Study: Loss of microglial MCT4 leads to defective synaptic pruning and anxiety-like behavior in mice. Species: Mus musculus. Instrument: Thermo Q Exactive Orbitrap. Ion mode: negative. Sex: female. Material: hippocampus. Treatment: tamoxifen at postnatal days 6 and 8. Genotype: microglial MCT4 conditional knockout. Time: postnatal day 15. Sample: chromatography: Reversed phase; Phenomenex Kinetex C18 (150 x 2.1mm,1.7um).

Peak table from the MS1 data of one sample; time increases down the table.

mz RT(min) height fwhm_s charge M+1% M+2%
199.918 1.14 4.3e3 4 - - -
108.055 1.14 4.2e3 18 - - -
274.917 1.14 3.9e3 8 - - -
162.971 1.14 3.9e3 6 - - -
172.957 1.15 8.8e4 47 - - -
105.044 1.15 1.6e4 59 - - -
164.894 1.15 1.4e4 43 - - -
234.944 1.15 8.6e3 14 - - -
178.061 1.15 7.2e3 46 - - -
232.058 1.15 6.8e3 10 - - -
156.004 1.15 6.3e3 28 - - -
230.904 1.15 6.1e3 35 - - -
124.039 1.15 6.0e3 46 - - -
192.919 1.15 5.7e3 34 - - -
227.041 1.15 4.8e3 6 - - -
365.931 1.15 4.3e3 3 - - -
256.910 1.15 4.1e3 10 - - -
379.947 1.15 4.0e3 13 - - -
270.926 1.15 3.8e3 9 - - -
172.885 1.15 1.5e4 40 - - -
173.956 1.15 1.1e4 46 - - -
128.045 1.15 5.6e3 14 - - -
363.034 1.15 5.2e3 13 - - -
199.133 1.15 4.1e3 3 - - -
116.932 1.17 4.2e3 13 - - -
157.050 1.17 4.2e3 6 - - -
155.045 1.18 1.0e4 40 - - -
73.039 1.18 1.0e4 43 - - -
76.002 1.18 7.9e3 39 - - -
118.941 1.18 5.5e3 34 - - -
116.078 1.18 4.8e3 16 - - -
99.924 1.19 1.1e4 46 - - -
84.019 1.19 8.9e3 34 - - -
135.030 1.19 7.1e3 13 - - -
96.019 1.19 6.9e3 52 - - -
100.998 1.20 6.1e4 3 - - -
90.008 1.20 1.2e4 24 - - -
99.990 1.20 1.2e4 17 - - -
94.003 1.20 7.9e3 25 - - -
80.000 1.20 6.8e3 5 - - -
109.003 1.20 4.7e3 13 - - -
66.008 1.21 7.4e3 42 - - -
153.066 1.21 3.9e3 11 - - -
85.003 1.22 5.6e4 51 - - -
96.008 1.22 2.2e4 52 - - -
147.044 1.22 1.5e4 10 - - -
93.008 1.22 1.3e4 34 - - -
98.970 1.22 1.1e4 34 - - -
123.019 1.22 1.0e4 37 - - -
115.013 1.22 9.7e3 49 - - -
150.030 1.22 6.9e3 37 - - -
135.019 1.22 6.3e3 31 - - -
137.890 1.22 6.0e3 17 - - -
126.018 1.22 5.4e3 36 - - -
156.954 1.22 4.4e3 10 - - -
92.024 1.22 7.9e4 52 1 5 -
113.034 1.22 6.3e4 51 - - -
84.008 1.22 3.6e4 53 - - -
125.034 1.22 3.3e4 53 - - -
108.019 1.22 3.2e4 51 - - -
96.976 1.22 2.7e4 46 - - -
116.034 1.22 1.9e4 56 - - -
132.922 1.22 1.3e4 39 - - -
143.045 1.22 1.2e4 29 - - -
88.002 1.22 1.1e4 50 - - -
152.045 1.22 1.1e4 32 - - -
156.920 1.22 9.8e3 44 - - -
65.997 1.22 9.7e3 38 - - -
141.029 1.22 9.5e3 36 - - -
110.023 1.22 8.4e3 40 - - -
163.061 1.22 6.7e3 31 - - -
192.948 1.22 6.0e3 43 - - -
204.063 1.22 5.1e3 6 - - -
202.996 1.22 4.4e3 11 - - -
111.044 1.22 4.3e3 9 - - -
114.935 1.22 3.8e3 5 - - -
135.893 1.23 1.4e4 32 - - -
104.024 1.23 8.4e3 42 - - -
169.086 1.23 5.3e3 29 - - -
140.034 1.23 4.8e3 13 - - -
171.897 1.23 3.5e3 9 - - -
278.908 1.23 3.4e3 5 - - -
195.905 1.24 2.1e4 33 - - -
134.972 1.25 4.2e4 46 - - -
73.015 1.25 1.1e4 44 - - -
105.018 1.25 6.6e3 47 - - -
131.045 1.25 6.4e3 48 - - -
212.932 1.25 5.3e3 10 - - -
142.061 1.25 4.2e3 7 - - -
227.041 1.25 3.8e3 9 - - -
184.949 1.25 3.4e3 8 - - -
172.973 1.25 3.3e3 5 - - -
171.923 1.25 3.3e3 4 - - -
196.935 1.25 3.1e3 3 - - -
187.071 1.25 3.0e3 6 - - -
215.009 1.27 5.4e3 11 - - -
156.065 1.28 5.5e3 16 - - -
162.980 1.28 4.2e3 4 - - -
182.988 1.28 3.6e3 4 - - -
162.102 1.28 3.2e3 5 - - -
194.945 1.28 3.1e3 3 - - -
237.871 1.29 3.7e3 5 - - -
82.016 1.30 3.5e3 9 - - -
170.056 1.31 4.1e3 8 - - -
129.029 1.32 1.3e4 53 - - -
90.018 1.32 1.3e4 32 - - -
96.983 1.32 8.0e3 45 - - -
130.061 1.32 5.7e3 12 - - -
114.029 1.32 3.9e3 9 - - -
181.008 1.32 3.8e3 11 - - -
149.060 1.32 3.4e3 7 - - -
94.976 1.33 6.5e3 37 - - -
98.954 1.33 4.3e3 10 - - -
97.028 1.33 3.3e3 10 - - -
196.935 1.34 3.9e3 4 - - -
164.938 1.34 9.2e3 35 - - -
122.958 1.34 4.2e3 5 - - -
139.039 1.34 3.6e3 8 - - -
135.030 1.35 7.5e3 8 - - -
216.853 1.35 6.6e3 28 - - -
79.029 1.35 6.3e3 46 - - -
110.043 1.35 6.3e3 51 - - -
146.035 1.35 4.2e3 5 - - -
190.929 1.35 4.0e3 21 - - -
332.981 1.35 3.3e3 5 - - -
100.998 1.36 4.6e4 4 - - -
124.014 1.36 1.2e4 39 - - -
240.870 1.36 5.1e3 34 - - -
232.978 1.36 4.9e3 10 - - -
161.010 1.36 4.4e3 5 - - -
237.973 1.36 4.3e3 12 - - -
183.909 1.37 5.7e3 35 - - -
138.979 1.37 5.3e3 36 - - -
244.982 1.37 4.7e3 34 - - -
241.082 1.38 1.1e4 9 - - -
76.986 1.38 6.1e3 38 - - -
116.931 1.38 5.5e3 8 - - -
116.924 1.38 5.2e3 9 - - -
270.926 1.38 5.1e3 7 - - -
241.059 1.38 3.5e3 5 - - -
127.013 1.39 6.6e3 51 - - -
116.923 1.39 5.9e3 24 - - -
83.026 1.39 4.9e3 6 - - -
108.055 1.39 4.0e3 6 - - -
111.044 1.39 3.8e3 5 - - -
143.914 1.39 3.6e3 9 - - -
158.958 1.39 3.2e3 6 - - -
146.994 1.40 3.7e3 7 - - -
194.981 1.42 1.2e4 20 - - -
210.958 1.43 2.8e4 42 - - -
161.010 1.43 4.3e3 8 - - -
225.920 1.43 4.2e3 15 - - -
202.028 1.43 4.2e3 9 - - -
199.133 1.43 4.1e3 10 - - -
168.948 1.44 4.3e4 41 - - -
169.908 1.44 3.3e4 41 - - -
152.970 1.44 1.6e4 17 - - -
162.917 1.44 4.5e3 23 - - -
148.961 1.44 4.2e3 15 - - -
149.045 1.44 3.6e3 5 - - -
128.045 1.44 3.6e3 9 - - -
184.895 1.44 3.6e3 21 - - -
248.960 1.44 3.4e3 5 - - -
93.027 1.44 3.1e3 4 - - -
168.910 1.45 3.5e4 41 - - -
156.942 1.45 1.7e4 42 - - -
180.965 1.45 1.0e4 20 - - -
224.973 1.45 5.3e3 21 - - -
274.917 1.45 4.3e3 12 - - -
108.044 1.45 3.2e3 5 - - -
236.991 1.46 1.9e4 23 - - -
102.987 1.46 1.3e4 9 - - -
223.976 1.46 5.2e3 14 - - -
136.954 1.46 3.8e3 10 - - -
148.938 1.46 3.5e3 4 - - -
190.918 1.46 3.1e3 4 - - -
206.949 1.46 5.7e3 35 - - -
278.908 1.46 4.1e3 6 - - -
159.014 1.47 3.5e4 23 1 15 -
145.086 1.47 6.5e3 29 - - -
192.933 1.47 6.5e3 39 - - -
238.989 1.47 4.2e3 8 - - -
140.034 1.47 4.1e3 5 - - -
248.883 1.47 4.1e3 5 - - -
184.949 1.47 3.7e3 4 - - -
178.962 1.47 3.4e3 5 - - -
136.990 1.48 5.4e3 41 - - -
216.991 1.48 5.0e3 7 - - -
326.110 1.48 3.2e3 3 - - -
145.999 1.49 4.8e3 12 - - -
146.995 1.50 5.0e3 11 - - -
144.110 1.50 4.3e3 13 - - -
166.931 1.51 6.3e3 13 - - -
252.969 1.52 2.3e4 46 - - -
212.916 1.52 1.6e4 40 - - -
288.898 1.52 7.5e3 37 - - -
187.918 1.52 9.5e3 30 - - -
99.990 1.52 7.2e3 8 - - -
111.044 1.52 3.7e3 5 - - -
162.066 1.52 3.3e3 4 - - -
144.974 1.53 4.8e3 22 - - -
330.983 1.53 3.0e3 4 - - -
237.992 1.54 3.7e3 9 - - -
210.921 1.55 4.4e4 43 - - -
144.998 1.55 3.1e4 24 - - -
222.976 1.55 3.0e4 25 - - -
203.022 1.55 2.4e4 25 - - -
134.938 1.55 9.9e3 25 - - -
164.968 1.55 9.1e3 45 - - -
211.904 1.55 5.5e3 32 - - -
290.894 1.55 4.3e3 12 - - -
163.061 1.55 4.3e3 6 - - -
293.891 1.55 3.7e3 5 - - -
289.896 1.55 3.6e3 18 - - -
189.006 1.56 2.0e4 23 - - -
194.960 1.56 1.5e4 39 - - -
152.915 1.56 1.4e4 25 - - -
170.905 1.56 1.3e4 37 - - -
258.922 1.56 1.0e4 25 - - -
74.992 1.56 8.7e3 19 - - -
247.934 1.56 7.0e3 16 - - -
212.937 1.56 5.9e3 35 - - -
252.917 1.56 4.8e3 10 - - -
94.982 1.56 4.7e3 4 - - -
128.979 1.56 4.7e3 9 - - -
130.982 1.57 1.6e4 24 - - -
109.940 1.57 9.9e3 30 - - -
237.974 1.57 8.3e3 11 - - -
276.955 1.57 8.1e3 20 - - -
106.917 1.57 7.9e3 13 - - -
295.925 1.57 7.7e3 22 - - -
150.953 1.57 6.8e3 47 - - -
96.055 1.57 5.1e3 10 - - -
146.996 1.57 4.8e3 8 - - -
156.065 1.57 4.8e3 9 - - -
83.026 1.57 4.7e3 9 - - -
137.936 1.57 4.5e3 13 - - -
234.987 1.57 3.9e3 5 - - -
153.066 1.57 3.8e3 4 - - -
168.988 1.57 3.4e3 5 - - -
238.954 1.58 4.0e4 46 - - -
196.943 1.58 3.5e4 44 - - -
224.938 1.58 3.4e4 41 - - -
208.960 1.58 1.7e4 23 - - -
272.938 1.58 1.2e4 34 - - -
176.933 1.58 6.7e3 39 - - -
122.958 1.58 4.1e3 12 - - -
153.922 1.58 3.9e3 2 - - -
133.984 1.58 3.6e3 5 - - -
193.962 1.58 5.5e4 33 - - -
192.964 1.58 4.9e4 41 - - -
211.918 1.58 2.2e4 41 - - -
253.915 1.58 9.1e3 15 - - -
220.929 1.58 7.9e3 20 - - -
202.995 1.58 5.3e3 21 - - -
344.998 1.58 4.4e3 6 - - -
132.943 1.59 2.6e4 38 - - -
229.929 1.59 2.4e4 40 - - -
198.900 1.59 8.6e3 23 - - -
239.899 1.59 7.6e3 18 - - -
246.887 1.59 6.9e3 44 - - -
274.883 1.59 6.4e3 30 - - -
200.880 1.59 5.6e3 43 - - -
261.950 1.59 5.6e3 19 - - -
256.910 1.59 4.9e3 17 - - -
222.120 1.59 4.8e3 11 - - -
264.893 1.59 3.4e3 6 - - -
135.956 1.60 3.3e4 25 - - -
270.942 1.60 2.3e4 42 - - -
196.905 1.60 2.1e4 26 - - -
332.981 1.60 5.5e3 13 - - -
162.971 1.60 5.3e3 7 - - -
218.982 1.60 5.0e3 19 - - -
244.982 1.60 4.9e3 5 - - -
299.883 1.60 4.4e3 4 - - -
227.041 1.60 4.3e3 11 - - -
215.913 1.61 2.0e4 25 - - -
323.920 1.61 1.3e4 12 - - -
93.945 1.61 1.0e4 29 - - -
318.965 1.61 9.4e3 17 - - -
248.924 1.61 8.1e3 11 - - -
147.963 1.61 6.3e3 33 - - -
112.998 1.61 3.5e3 3 - - -
91.930 1.62 2.8e4 27 - - -
151.951 1.62 2.5e4 26 - - -
280.912 1.62 6.1e3 16 - - -
269.013 1.62 4.1e3 9 - - -
259.921 1.62 4.1e3 8 - - -
141.984 1.62 4.1e3 16 - - -
179.946 1.63 1.7e4 19 - - -
262.939 1.63 1.1e4 17 - - -
337.936 1.63 1.0e4 13 - - -
374.992 1.63 9.6e3 11 - - -
322.923 1.63 9.3e3 11 - - -
120.922 1.63 7.5e3 14 - - -
294.928 1.63 5.6e3 17 - - -
275.881 1.63 5.5e3 27 - - -
136.990 1.63 4.7e3 6 - - -
368.926 1.63 4.1e3 6 - - -
100.998 1.64 2.7e4 5 - - -
256.926 1.64 2.5e4 40 - - -
153.912 1.64 2.3e4 24 - - -
228.964 1.64 2.0e4 50 - - -
175.995 1.64 1.3e4 50 - - -
281.910 1.64 1.1e4 17 - - -
336.938 1.64 7.9e3 19 - - -
339.927 1.64 6.2e3 15 - - -
351.952 1.64 5.3e3 10 - - -
126.018 1.64 4.3e3 3 - - -
288.972 1.64 3.6e3 10 - - -
130.061 1.64 3.4e3 4 - - -
171.019 1.64 3.2e3 3 - - -
290.934 1.65 1.3e4 11 - - -
304.950 1.65 1.3e4 19 - - -
341.893 1.65 1.1e4 12 - - -
213.934 1.65 5.4e3 34 - - -
244.907 1.65 5.3e3 20 - - -
219.851 1.65 4.6e3 10 - - -
212.932 1.65 4.5e3 14 - - -
118.049 1.65 3.8e3 8 - - -
309.905 1.65 1.3e4 10 - - -
242.911 1.65 1.2e4 16 - - -
308.907 1.65 8.5e3 11 - - -
175.963 1.65 5.8e3 21 - - -
180.939 1.65 5.0e3 6 - - -
294.891 1.65 4.5e3 4 - - -
145.999 1.65 4.4e3 5 - - -
380.944 1.65 4.4e3 8 - - -
330.983 1.65 4.2e3 5 - - -
324.915 1.65 3.9e3 8 - - -
143.020 1.65 3.4e3 6 - - -
332.945 1.66 1.6e4 11 - - -
355.909 1.66 1.2e4 8 - - -
336.902 1.66 8.7e3 10 - - -
136.931 1.66 7.9e3 19 - - -
325.912 1.66 6.6e3 13 - - -
370.922 1.66 5.3e3 11 - - -
246.937 1.66 5.1e3 8 - - -
326.880 1.66 4.1e3 3 - - -
257.924 1.67 8.3e4 26 - - -
135.030 1.67 3.6e4 3 - - -
158.977 1.67 2.9e4 16 - - -
346.961 1.67 1.9e4 11 - - -
107.925 1.67 1.8e4 14 - - -
360.976 1.67 1.6e4 11 - - -
214.948 1.67 1.5e4 11 - - -
121.941 1.67 1.5e4 13 - - -
350.918 1.67 1.4e4 8 - - -
351.915 1.67 1.4e4 9 - - -
194.923 1.67 1.2e4 10 - - -
217.013 1.67 9.2e3 22 - - -
208.949 1.67 9.0e3 12 - - -
328.875 1.67 8.7e3 7 - - -
91.002 1.67 7.7e3 42 - - -
392.965 1.67 7.5e3 11 - - -
202.979 1.67 7.1e3 9 - - -
366.928 1.67 6.3e3 9 - - -
114.979 1.67 6.0e3 3 - - -
290.943 1.67 5.6e3 11 - - -
188.962 1.67 5.5e3 5 - - -
400.900 1.67 5.2e3 6 - - -
174.863 1.67 5.0e3 4 - - -
210.937 1.67 4.8e3 7 - - -
172.993 1.68 7.5e4 26 1 11 -
156.990 1.68 6.6e4 10 - - -
90.932 1.68 5.9e4 16 - - -
243.909 1.68 5.8e4 15 - - -
142.974 1.68 4.4e4 10 - - -
149.936 1.68 4.3e4 13 - - -
106.927 1.68 4.2e4 14 - - -
128.958 1.68 4.1e4 10 - - -
270.975 1.68 3.5e4 18 - - -
192.928 1.68 2.8e4 9 - - -
256.959 1.68 2.7e4 14 - - -
92.927 1.68 2.0e4 15 - - -
197.903 1.68 1.9e4 23 - - -
379.946 1.68 1.5e4 10 - - -
108.922 1.68 1.5e4 15 - - -
242.943 1.68 1.5e4 11 - - -
378.949 1.68 1.4e4 9 - - -
342.891 1.68 1.2e4 10 - - -
165.931 1.68 1.2e4 14 - - -
90.922 1.68 1.2e4 15 - - -
100.963 1.68 1.1e4 5 - - -
356.907 1.68 1.1e4 12 - - -
318.929 1.68 1.0e4 7 - - -
190.975 1.68 1.0e4 15 - - -
199.918 1.68 9.6e3 12 - - -
202.977 1.68 8.5e3 15 - - -
148.938 1.68 8.3e3 14 - - -
130.086 1.68 8.2e3 2 - - -
202.996 1.68 7.6e3 18 - - -
337.900 1.68 7.0e3 8 - - -
276.919 1.68 6.9e3 11 - - -
121.914 1.68 6.5e3 7 - - -
211.928 1.68 5.9e3 2 - - -
233.867 1.68 5.9e3 39 - - -
232.869 1.68 5.5e3 40 - - -
352.913 1.68 5.5e3 6 - - -
190.967 1.68 5.5e3 13 - - -
